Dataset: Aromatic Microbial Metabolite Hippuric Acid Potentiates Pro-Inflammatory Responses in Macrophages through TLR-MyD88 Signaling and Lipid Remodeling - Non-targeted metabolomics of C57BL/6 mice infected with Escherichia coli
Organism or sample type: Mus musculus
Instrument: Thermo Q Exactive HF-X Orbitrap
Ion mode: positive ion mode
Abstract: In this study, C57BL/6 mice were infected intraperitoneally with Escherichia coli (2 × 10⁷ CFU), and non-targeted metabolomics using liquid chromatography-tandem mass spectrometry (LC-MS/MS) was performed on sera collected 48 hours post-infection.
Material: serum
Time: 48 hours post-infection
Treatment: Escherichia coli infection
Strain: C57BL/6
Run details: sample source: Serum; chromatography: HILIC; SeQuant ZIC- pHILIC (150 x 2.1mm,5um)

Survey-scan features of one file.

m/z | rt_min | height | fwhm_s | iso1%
61.040 | 0.14 | 2.2e6 | 7 | -
104.107 | 0.19 | 2.7e6 | 11 | -
194.085 | 0.21 | 6.3e6 | 7 | -
59.061 | 0.25 | 1.2e6 | 11 | -
114.092 | 0.29 | 5.3e6 | 10 | -
61.040 | 0.29 | 2.2e6 | 9 | -
212.091 | 0.29 | 2.9e5 | 6 | -
168.124 | 0.37 | 5.6e6 | 21 | -
172.134 | 0.37 | 2.0e6 | 30 | -
141.114 | 0.38 | 5.4e6 | 13 | -
190.108 | 0.38 | 3.4e6 | 13 | -
104.107 | 0.40 | 3.8e6 | 32 | -
118.087 | 0.40 | 3.7e6 | 20 | -
83.061 | 0.44 | 1.3e6 | 13 | -
59.061 | 0.54 | 1.2e6 | 6 | -
122.082 | 0.56 | 1.7e6 | 57 | -
141.114 | 0.58 | 5.4e6 | 6 | -
83.061 | 0.58 | 1.2e6 | 6 | -
190.108 | 0.61 | 3.4e6 | 10 | -
59.061 | 0.65 | 1.3e6 | 11 | -
194.085 | 0.67 | 6.1e6 | 17 | -
118.087 | 0.73 | 3.5e6 | 6 | -
141.114 | 0.81 | 5.0e6 | 5 | -
104.072 | 0.81 | 3.5e5 | 8 | -
194.085 | 0.82 | 6.2e6 | 9 | -
190.108 | 0.82 | 3.3e6 | 22 | -
239.140 | 0.84 | 7.0e6 | 9 | -
168.124 | 0.84 | 5.3e6 | 7 | -
73.065 | 0.84 | 1.2e6 | 68 | -
172.134 | 0.86 | 2.0e6 | 33 | -
141.114 | 0.92 | 5.0e6 | 9 | -
194.085 | 0.96 | 5.9e6 | 5 | -
118.087 | 0.98 | 3.5e6 | 20 | -
168.124 | 1.00 | 5.4e6 | 10 | -
61.040 | 1.00 | 2.2e6 | 13 | -
194.085 | 1.02 | 6.0e6 | 5 | -
88.076 | 1.02 | 3.7e6 | 34 | -
59.061 | 1.02 | 1.3e6 | 21 | -
61.040 | 1.05 | 2.2e6 | 13 | -
141.114 | 1.11 | 5.0e6 | 17 | -
168.124 | 1.13 | 5.1e6 | 6 | -
194.085 | 1.19 | 6.6e6 | 15 | -
576.500 | 1.21 | 5.2e5 | 8 | 35
578.516 | 1.21 | 4.2e5 | 8 | -
548.469 | 1.21 | 3.4e5 | 7 | -
574.484 | 1.21 | 3.3e5 | 7 | -
290.190 | 1.23 | 1.7e6 | 8 | 45
328.200 | 1.23 | 9.0e5 | 6 | 61
530.302 | 1.23 | 8.4e5 | 9 | 25
561.489 | 1.23 | 6.3e5 | 9 | -
499.293 | 1.23 | 5.7e5 | 13 | -
520.437 | 1.23 | 4.3e5 | 8 | -
559.473 | 1.23 | 4.2e5 | 7 | -
494.422 | 1.23 | 4.2e5 | 8 | -
422.593 | 1.23 | 3.9e5 | 6 | 74
260.993 | 1.23 | 3.8e5 | 11 | -
722.388 | 1.23 | 2.9e5 | 7 | -
533.458 | 1.23 | 2.8e5 | 7 | -
350.208 | 1.24 | 3.4e6 | 8 | 41
706.393 | 1.24 | 1.4e6 | 8 | 40
492.406 | 1.24 | 5.7e5 | 8 | 38
379.210 | 1.24 | 5.5e5 | 6 | -
436.253 | 1.24 | 4.2e5 | 9 | -
460.295 | 1.24 | 3.9e5 | 7 | -
412.307 | 1.24 | 3.7e5 | 9 | 65
552.500 | 1.24 | 3.6e5 | 7 | -
577.484 | 1.24 | 3.4e5 | 8 | -
540.427 | 1.24 | 3.4e5 | 7 | -
474.311 | 1.24 | 3.3e5 | 5 | -
488.326 | 1.24 | 3.1e5 | 5 | -
517.463 | 1.24 | 3.0e5 | 7 | -
518.422 | 1.24 | 2.9e5 | 6 | -
416.268 | 1.24 | 2.7e5 | 4 | -
352.298 | 1.26 | 2.2e6 | 8 | 18
434.781 | 1.26 | 1.9e6 | 8 | 57
491.797 | 1.26 | 9.1e5 | 9 | 58
263.009 | 1.26 | 7.5e5 | 8 | -
384.583 | 1.26 | 6.4e5 | 7 | 79
466.390 | 1.26 | 5.6e5 | 9 | -
343.200 | 1.26 | 5.3e5 | 10 | -
468.406 | 1.26 | 5.2e5 | 8 | -
464.375 | 1.26 | 4.5e5 | 9 | -
365.213 | 1.26 | 4.2e5 | 8 | -
433.368 | 1.26 | 4.1e5 | 8 | -
477.395 | 1.26 | 4.0e5 | 7 | -
505.426 | 1.26 | 3.8e5 | 8 | -
490.390 | 1.26 | 3.8e5 | 8 | -
503.411 | 1.26 | 3.8e5 | 7 | -
313.155 | 1.26 | 3.5e5 | 6 | -
326.197 | 1.26 | 3.4e5 | 4 | -
475.379 | 1.26 | 3.3e5 | 7 | -
426.322 | 1.26 | 3.0e5 | 8 | -
440.374 | 1.26 | 2.7e5 | 7 | -
554.308 | 1.28 | 3.9e6 | 8 | 32
515.291 | 1.28 | 3.2e6 | 8 | 26
223.170 | 1.28 | 2.6e6 | 10 | -
346.275 | 1.28 | 2.5e6 | 7 | 20
526.277 | 1.28 | 1.9e6 | 9 | 24
82.990 | 1.28 | 1.6e6 | 7 | -
251.201 | 1.28 | 9.3e5 | 17 | -
147.081 | 1.28 | 9.0e5 | 20 | -
434.237 | 1.28 | 8.1e5 | 9 | -
425.156 | 1.28 | 8.1e5 | 8 | -
447.348 | 1.28 | 7.8e5 | 7 | 39
449.363 | 1.28 | 7.2e5 | 9 | -
599.288 | 1.28 | 6.3e5 | 9 | -
253.108 | 1.28 | 5.8e5 | 7 | -
351.290 | 1.28 | 5.7e5 | 6 | -
474.234 | 1.28 | 5.7e5 | 7 | -
469.390 | 1.28 | 5.4e5 | 7 | -
322.194 | 1.28 | 5.0e5 | 10 | -
438.359 | 1.28 | 4.7e5 | 7 | -
323.259 | 1.28 | 4.7e5 | 8 | -
205.159 | 1.28 | 4.6e5 | 22 | -
143.086 | 1.28 | 4.6e5 | 7 | -
421.332 | 1.28 | 4.5e5 | 6 | -
231.062 | 1.28 | 4.4e5 | 4 | -
309.170 | 1.28 | 4.2e5 | 7 | -
462.359 | 1.28 | 4.0e5 | 15 | -
416.759 | 1.28 | 3.9e5 | 4 | -
124.016 | 1.28 | 3.8e5 | 6 | -
357.301 | 1.28 | 3.8e5 | 6 | -
203.144 | 1.28 | 3.7e5 | 8 | -
467.374 | 1.28 | 3.6e5 | 7 | -
521.421 | 1.28 | 3.5e5 | 8 | -
390.268 | 1.28 | 3.3e5 | 8 | -
407.146 | 1.28 | 3.2e5 | 6 | -
438.326 | 1.28 | 3.2e5 | 6 | -
128.062 | 1.28 | 3.2e5 | 6 | -
451.379 | 1.28 | 3.1e5 | 7 | -
540.293 | 1.28 | 3.1e5 | 6 | -
460.343 | 1.28 | 3.0e5 | 6 | -
259.093 | 1.28 | 3.0e5 | 4 | -
377.306 | 1.28 | 3.0e5 | 4 | -
431.352 | 1.28 | 3.0e5 | 8 | -
185.133 | 1.28 | 2.7e5 | 4 | -
480.369 | 1.28 | 2.7e5 | 6 | -
285.222 | 1.30 | 5.2e6 | 7 | 20
305.248 | 1.30 | 4.2e6 | 7 | 22
329.248 | 1.30 | 3.9e6 | 7 | 23
362.270 | 1.30 | 3.0e6 | 7 | 22
320.259 | 1.30 | 2.9e6 | 7 | 24
105.070 | 1.30 | 2.7e6 | 7 | -
338.270 | 1.30 | 2.5e6 | 6 | 19
221.154 | 1.30 | 2.4e6 | 9 | 14
299.259 | 1.30 | 2.3e6 | 8 | -
331.264 | 1.30 | 1.7e6 | 7 | -
118.065 | 1.30 | 1.7e6 | 27 | -
131.086 | 1.30 | 1.7e6 | 8 | -
133.102 | 1.30 | 1.6e6 | 22 | -
295.227 | 1.30 | 1.5e6 | 8 | -
309.222 | 1.30 | 1.5e6 | 7 | 27
179.107 | 1.30 | 1.4e6 | 7 | -
161.133 | 1.30 | 1.4e6 | 8 | -
117.070 | 1.30 | 1.4e6 | 7 | -
247.170 | 1.30 | 1.3e6 | 9 | -
346.169 | 1.30 | 1.2e6 | 7 | -
135.117 | 1.30 | 1.1e6 | 27 | -
344.259 | 1.30 | 1.1e6 | 7 | -
219.139 | 1.30 | 1.1e6 | 7 | -
261.186 | 1.30 | 1.1e6 | 7 | -
585.376 | 1.30 | 1.1e6 | 8 | 42
145.102 | 1.30 | 1.0e6 | 7 | -
267.211 | 1.30 | 1.0e6 | 8 | -
93.070 | 1.30 | 1.0e6 | 28 | -
159.117 | 1.30 | 9.7e5 | 7 | -
147.117 | 1.30 | 9.5e5 | 27 | -
321.243 | 1.30 | 9.2e5 | 7 | -
354.265 | 1.30 | 8.8e5 | 7 | -
137.133 | 1.30 | 8.6e5 | 25 | -
75.807 | 1.30 | 8.6e5 | 7 | -
315.233 | 1.30 | 8.2e5 | 6 | -
207.139 | 1.30 | 8.0e5 | 7 | -
75.808 | 1.30 | 7.3e5 | 7 | -
627.536 | 1.30 | 6.6e5 | 7 | -
129.070 | 1.30 | 6.4e5 | 8 | -
233.154 | 1.30 | 5.9e5 | 22 | -
298.275 | 1.30 | 5.8e5 | 7 | -
436.343 | 1.30 | 5.7e5 | 7 | -
201.128 | 1.30 | 5.6e5 | 7 | -
187.112 | 1.30 | 5.5e5 | 10 | -
445.332 | 1.30 | 5.4e5 | 9 | -
481.219 | 1.30 | 5.3e5 | 6 | -
213.164 | 1.30 | 5.2e5 | 6 | -
410.327 | 1.30 | 5.1e5 | 7 | -
279.123 | 1.30 | 4.7e5 | 7 | -
364.285 | 1.30 | 4.7e5 | 6 | -
187.149 | 1.30 | 4.7e5 | 7 | -
265.196 | 1.30 | 4.6e5 | 4 | -
157.102 | 1.30 | 4.4e5 | 7 | -
183.117 | 1.30 | 4.2e5 | 4 | -
115.055 | 1.30 | 4.2e5 | 7 | -
253.253 | 1.30 | 4.1e5 | 13 | -
265.217 | 1.30 | 3.9e5 | 9 | -
199.149 | 1.30 | 3.8e5 | 7 | -
465.358 | 1.30 | 3.7e5 | 6 | -
373.274 | 1.30 | 3.6e5 | 6 | -
408.312 | 1.30 | 3.5e5 | 4 | -
291.233 | 1.30 | 3.4e5 | 6 | -
341.306 | 1.30 | 3.4e5 | 8 | -
171.117 | 1.30 | 3.4e5 | 4 | -
412.343 | 1.30 | 3.0e5 | 6 | -
215.144 | 1.30 | 2.9e5 | 4 | -
273.185 | 1.30 | 2.8e5 | 7 | -
349.274 | 1.30 | 2.7e5 | 6 | -
239.165 | 1.32 | 5.6e6 | 8 | 13
416.229 | 1.32 | 4.1e6 | 7 | 22
277.217 | 1.32 | 2.4e6 | 8 | 19
281.248 | 1.32 | 1.8e6 | 9 | 23
319.227 | 1.32 | 1.4e6 | 7 | 16
283.206 | 1.32 | 1.4e6 | 7 | -
271.227 | 1.32 | 1.4e6 | 8 | -
316.285 | 1.32 | 1.2e6 | 7 | -
237.186 | 1.32 | 1.2e6 | 8 | -
336.254 | 1.32 | 1.1e6 | 6 | -
235.170 | 1.32 | 8.3e5 | 8 | -
343.226 | 1.32 | 7.6e5 | 6 | -
191.107 | 1.32 | 7.5e5 | 7 | -
345.243 | 1.32 | 7.1e5 | 7 | -
318.243 | 1.32 | 7.0e5 | 6 | -
503.316 | 1.32 | 6.7e5 | 7 | 52
201.164 | 1.32 | 6.7e5 | 9 | -
288.254 | 1.32 | 6.1e5 | 7 | -
314.270 | 1.32 | 6.0e5 | 10 | -
380.280 | 1.32 | 5.7e5 | 4 | -
373.253 | 1.32 | 5.7e5 | 6 | -
317.212 | 1.32 | 5.5e5 | 7 | -
189.164 | 1.32 | 5.5e5 | 19 | -
325.217 | 1.32 | 5.1e5 | 4 | -
275.201 | 1.32 | 5.1e5 | 7 | -
363.254 | 1.32 | 5.0e5 | 11 | -
175.112 | 1.32 | 4.5e5 | 6 | -
299.201 | 1.32 | 4.4e5 | 7 | -
272.223 | 1.32 | 4.4e5 | 11 | -
207.175 | 1.32 | 4.3e5 | 25 | -
229.159 | 1.32 | 3.9e5 | 7 | -
245.154 | 1.32 | 3.8e5 | 4 | -
217.159 | 1.32 | 3.6e5 | 6 | -
237.222 | 1.32 | 3.3e5 | 8 | -
297.243 | 1.34 | 2.0e6 | 11 | 18
281.175 | 1.34 | 1.9e6 | 8 | -
664.382 | 1.34 | 1.8e6 | 7 | 37
249.186 | 1.34 | 1.7e6 | 9 | -
193.123 | 1.34 | 1.4e6 | 31 | -
263.201 | 1.34 | 1.3e6 | 6 | -
275.169 | 1.34 | 1.3e6 | 7 | 38
205.123 | 1.34 | 1.1e6 | 23 | -
253.217 | 1.34 | 9.9e5 | 11 | -
265.180 | 1.34 | 9.2e5 | 17 | -
267.196 | 1.34 | 5.8e5 | 16 | -
235.206 | 1.34 | 5.5e5 | 13 | -
268.155 | 1.34 | 5.3e5 | 4 | -
382.296 | 1.34 | 5.1e5 | 4 | -
263.165 | 1.34 | 4.7e5 | 19 | -
438.335 | 1.34 | 4.6e5 | 4 | -
255.232 | 1.34 | 4.5e5 | 12 | -
269.212 | 1.34 | 4.5e5 | 13 | -
283.264 | 1.34 | 4.1e5 | 9 | -
203.180 | 1.34 | 4.0e5 | 7 | -
347.259 | 1.34 | 4.0e5 | 6 | -
261.222 | 1.34 | 3.9e5 | 9 | -
167.144 | 1.34 | 3.7e5 | 9 | -
265.253 | 1.34 | 2.8e5 | 8 | -
107.049 | 1.36 | 4.2e6 | 3 | -
422.340 | 1.36 | 4.0e6 | 8 | 24
515.316 | 1.36 | 1.5e6 | 8 | 25
332.280 | 1.36 | 1.2e6 | 9 | -
292.193 | 1.36 | 1.0e6 | 8 | -
564.358 | 1.36 | 4.4e5 | 7 | -
79.385 | 1.37 | 6.0e6 | 7 | -
730.465 | 1.37 | 5.5e6 | 8 | 47
585.318 | 1.37 | 4.2e6 | 7 | 38
79.496 | 1.37 | 4.0e6 | 7 | -
425.776 | 1.37 | 3.5e6 | 8 | 44
363.192 | 1.37 | 3.2e6 | 13 | 19
178.615 | 1.37 | 2.9e6 | 8 | -
498.805 | 1.37 | 2.8e6 | 7 | 50
79.496 | 1.37 | 2.6e6 | 7 | -
663.455 | 1.37 | 2.4e6 | 7 | 36
178.618 | 1.37 | 2.3e6 | 8 | -
389.255 | 1.37 | 2.3e6 | 8 | 65
253.144 | 1.37 | 2.2e6 | 19 | 18
654.334 | 1.37 | 2.1e6 | 7 | 41
712.455 | 1.37 | 2.0e6 | 7 | 35
332.872 | 1.37 | 1.8e6 | 7 | 57
362.298 | 1.37 | 1.7e6 | 6 | 52
746.461 | 1.37 | 1.6e6 | 8 | 34
637.307 | 1.37 | 1.4e6 | 8 | 48
178.866 | 1.37 | 1.3e6 | 7 | -
674.403 | 1.37 | 1.0e6 | 7 | -
52.576 | 1.37 | 1.0e6 | 6 | -
178.869 | 1.37 | 1.0e6 | 10 | -
728.450 | 1.37 | 9.9e5 | 7 | -
272.186 | 1.37 | 9.8e5 | 13 | -
680.482 | 1.37 | 9.8e5 | 6 | -
583.378 | 1.37 | 9.7e5 | 6 | 81
376.314 | 1.37 | 9.2e5 | 7 | -
315.254 | 1.37 | 8.5e5 | 9 | -
427.265 | 1.37 | 8.3e5 | 6 | 76
79.607 | 1.37 | 7.9e5 | 4 | -
52.576 | 1.37 | 7.0e5 | 4 | -
419.255 | 1.37 | 6.9e5 | 6 | -
636.460 | 1.37 | 6.3e5 | 4 | -
628.196 | 1.37 | 6.0e5 | 4 | -
554.479 | 1.37 | 5.9e5 | 10 | -
263.685 | 1.37 | 5.9e5 | 8 | -
456.794 | 1.37 | 5.8e5 | 6 | -
431.316 | 1.37 | 5.7e5 | 8 | -
513.810 | 1.37 | 4.9e5 | 6 | -
719.426 | 1.37 | 4.1e5 | 4 | -
357.215 | 1.39 | 4.9e6 | 7 | 35
294.862 | 1.39 | 4.4e6 | 8 | 61
259.170 | 1.39 | 3.3e6 | 18 | -
351.244 | 1.39 | 2.3e6 | 7 | 55
468.442 | 1.39 | 2.2e6 | 8 | 33
732.445 | 1.39 | 1.8e6 | 7 | 41
372.221 | 1.39 | 1.7e6 | 7 | 38
371.102 | 1.39 | 1.7e6 | 7 | -
648.387 | 1.39 | 9.5e5 | 7 | -
455.182 | 1.39 | 9.2e5 | 7 | -
526.362 | 1.39 | 7.9e5 | 6 | -
355.071 | 1.39 | 7.9e5 | 7 | -
427.253 | 1.39 | 5.4e5 | 6 | -
299.062 | 1.39 | 4.9e5 | 6 | -
292.444 | 1.39 | 4.7e5 | 9 | -
636.387 | 1.39 | 4.3e5 | 6 | -
384.773 | 1.41 | 6.2e6 | 8 | 48
256.851 | 1.41 | 4.9e6 | 8 | 33
440.411 | 1.41 | 3.1e6 | 8 | 29
599.391 | 1.41 | 2.9e6 | 8 | 40
191.144 | 1.41 | 2.2e6 | 19 | -
708.408 | 1.41 | 2.0e6 | 8 | 35
297.083 | 1.41 | 1.7e6 | 11 | -
266.187 | 1.41 | 1.6e6 | 7 | -
391.285 | 1.41 | 1.6e6 | 18 | 22
141.066 | 1.41 | 1.6e6 | 15 | -
219.175 | 1.41 | 9.2e5 | 29 | -
463.802 | 1.41 | 8.3e5 | 4 | -
151.149 | 1.41 | 8.0e5 | 15 | -
694.393 | 1.41 | 7.5e5 | 12 | -
567.365 | 1.41 | 7.1e5 | 7 | -
341.353 | 1.41 | 5.9e5 | 15 | -
490.265 | 1.41 | 4.7e5 | 10 | -
389.112 | 1.41 | 4.7e5 | 6 | -
448.779 | 1.41 | 3.9e5 | 4 | -
339.290 | 1.41 | 3.7e5 | 20 | -
403.285 | 1.41 | 3.7e5 | 8 | -
313.144 | 1.43 | 6.6e6 | 21 | 20
310.238 | 1.43 | 6.4e6 | 16 | 22
244.191 | 1.43 | 6.4e6 | 20 | 12
209.154 | 1.43 | 5.9e6 | 17 | 15
496.274 | 1.43 | 5.8e6 | 17 | 28
91.055 | 1.43 | 4.9e6 | 31 | 8
451.319 | 1.43 | 4.9e6 | 12 | 26
517.332 | 1.43 | 4.7e6 | 12 | 28
430.244 | 1.43 | 3.7e6 | 7 | 20
279.160 | 1.43 | 3.3e6 | 29 | -
223.064 | 1.43 | 3.2e6 | 13 | -
237.149 | 1.43 | 2.7e6 | 20 | 14
198.186 | 1.43 | 2.4e6 | 18 | -
255.160 | 1.43 | 2.4e6 | 17 | -
173.133 | 1.43 | 2.3e6 | 17 | -
208.170 | 1.43 | 2.2e6 | 18 | -
482.294 | 1.43 | 2.2e6 | 11 | 33
315.205 | 1.43 | 2.2e6 | 13 | 49
309.207 | 1.43 | 2.0e6 | 17 | 20
322.213 | 1.43 | 2.0e6 | 12 | 38
163.149 | 1.43 | 1.8e6 | 23 | -
177.088 | 1.43 | 1.6e6 | 17 | -
341.196 | 1.43 | 1.5e6 | 19 | -
163.112 | 1.43 | 1.4e6 | 22 | -
81.070 | 1.43 | 1.3e6 | 27 | -
460.255 | 1.43 | 1.3e6 | 17 | -
181.086 | 1.43 | 1.2e6 | 18 | -
181.159 | 1.43 | 1.1e6 | 17 | -
50.476 | 1.43 | 1.1e6 | 17 | -
352.322 | 1.43 | 9.8e5 | 7 | -
399.251 | 1.43 | 9.2e5 | 12 | -
251.047 | 1.43 | 8.8e5 | 13 | -
199.037 | 1.43 | 8.8e5 | 12 | -
209.178 | 1.43 | 8.7e5 | 11 | -
175.149 | 1.43 | 8.1e5 | 32 | -
285.291 | 1.43 | 7.9e5 | 21 | -
336.327 | 1.43 | 7.8e5 | 17 | -
193.139 | 1.43 | 7.2e5 | 20 | -
279.196 | 1.43 | 6.9e5 | 15 | -
374.218 | 1.43 | 6.8e5 | 21 | -
550.342 | 1.43 | 6.8e5 | 10 | -
307.191 | 1.43 | 6.7e5 | 17 | -
603.293 | 1.43 | 6.3e5 | 17 | -
420.312 | 1.43 | 6.2e5 | 15 | -
245.227 | 1.43 | 6.0e5 | 15 | -
406.786 | 1.43 | 5.9e5 | 6 | -
326.270 | 1.43 | 5.6e5 | 19 | -
269.248 | 1.43 | 5.5e5 | 11 | -
179.144 | 1.43 | 5.5e5 | 29 | -
254.212 | 1.43 | 5.0e5 | 17 | -
224.064 | 1.43 | 4.9e5 | 8 | -
355.369 | 1.43 | 4.7e5 | 11 | -
446.239 | 1.43 | 4.7e5 | 16 | -
